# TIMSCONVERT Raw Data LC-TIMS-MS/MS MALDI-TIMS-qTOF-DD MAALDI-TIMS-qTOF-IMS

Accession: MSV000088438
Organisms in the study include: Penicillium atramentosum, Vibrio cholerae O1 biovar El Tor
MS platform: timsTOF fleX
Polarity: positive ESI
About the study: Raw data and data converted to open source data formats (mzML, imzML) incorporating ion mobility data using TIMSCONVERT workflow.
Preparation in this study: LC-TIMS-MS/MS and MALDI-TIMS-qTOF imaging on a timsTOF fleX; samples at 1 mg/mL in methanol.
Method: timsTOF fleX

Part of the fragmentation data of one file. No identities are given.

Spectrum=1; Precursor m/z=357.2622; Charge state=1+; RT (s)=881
# mz,Intensity
119.0744,49
325.1498,30
357.2617,690
357.2646,999

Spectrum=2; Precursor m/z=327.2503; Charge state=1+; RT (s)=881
# mz,Intensity
310.9803,59
327.2504,475
327.2533,999

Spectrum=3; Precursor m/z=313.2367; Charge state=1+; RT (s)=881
# mz,Intensity
98.0842,53
244.9816,12
313.2361,999
313.2389,927

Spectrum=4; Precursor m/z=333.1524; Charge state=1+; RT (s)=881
# mz,Intensity
96.9232,68
98.9201,77
169.0117,50
182.9924,50
196.9826,47
196.9848,48
259.1277,33
333.1485,210
333.1514,248
333.1543,999
333.1572,922

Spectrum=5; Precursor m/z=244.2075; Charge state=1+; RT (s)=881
# mz,Intensity
109.1061,159
114.1278,140
128.1440,180
132.0825,140
158.0979,163
159.1010,159
160.1171,151
172.1157,204
172.1178,130
172.1198,142
173.1227,144
174.1221,149
183.1955,142
198.2243,26
226.1093,173
244.2056,135
244.2081,471
244.2105,999

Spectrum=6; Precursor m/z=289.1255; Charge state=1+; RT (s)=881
# mz,Intensity
158.9674,99
259.1149,91
289.1237,232
289.1264,516
289.1291,999

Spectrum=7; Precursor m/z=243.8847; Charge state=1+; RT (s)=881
# mz,Intensity
172.1157,999

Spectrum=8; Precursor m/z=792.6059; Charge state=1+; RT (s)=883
# mz,Intensity
128.1440,29
130.0346,23
130.1590,238
130.1608,999
130.1626,576
131.1633,64
131.1652,103
131.1670,36
132.1025,22
790.6339,23
792.6080,31
792.6125,56

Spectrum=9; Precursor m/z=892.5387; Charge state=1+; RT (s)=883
# mz,Intensity
105.0719,999
122.0729,391
133.0888,395
738.4825,115
875.5255,164
889.4067,44
892.5341,169

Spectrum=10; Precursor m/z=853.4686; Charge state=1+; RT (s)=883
# mz,Intensity
513.2930,94
577.0994,84
621.3453,48
738.4310,68
783.3724,49
851.3567,102
851.4351,132
853.4744,999

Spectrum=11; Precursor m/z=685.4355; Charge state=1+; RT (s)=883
# mz,Intensity
101.0629,47
145.1016,42
153.1128,43
468.3762,14
666.4623,26
685.4309,375
685.4350,512
685.4391,999
685.4433,431

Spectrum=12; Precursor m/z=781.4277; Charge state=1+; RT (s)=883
# mz,Intensity
111.0426,293
121.0675,243
186.0901,130
199.1376,130
538.1508,195
553.1893,110
668.4056,254
693.4807,144
779.4100,192
779.4365,104
781.4275,999
781.4363,959
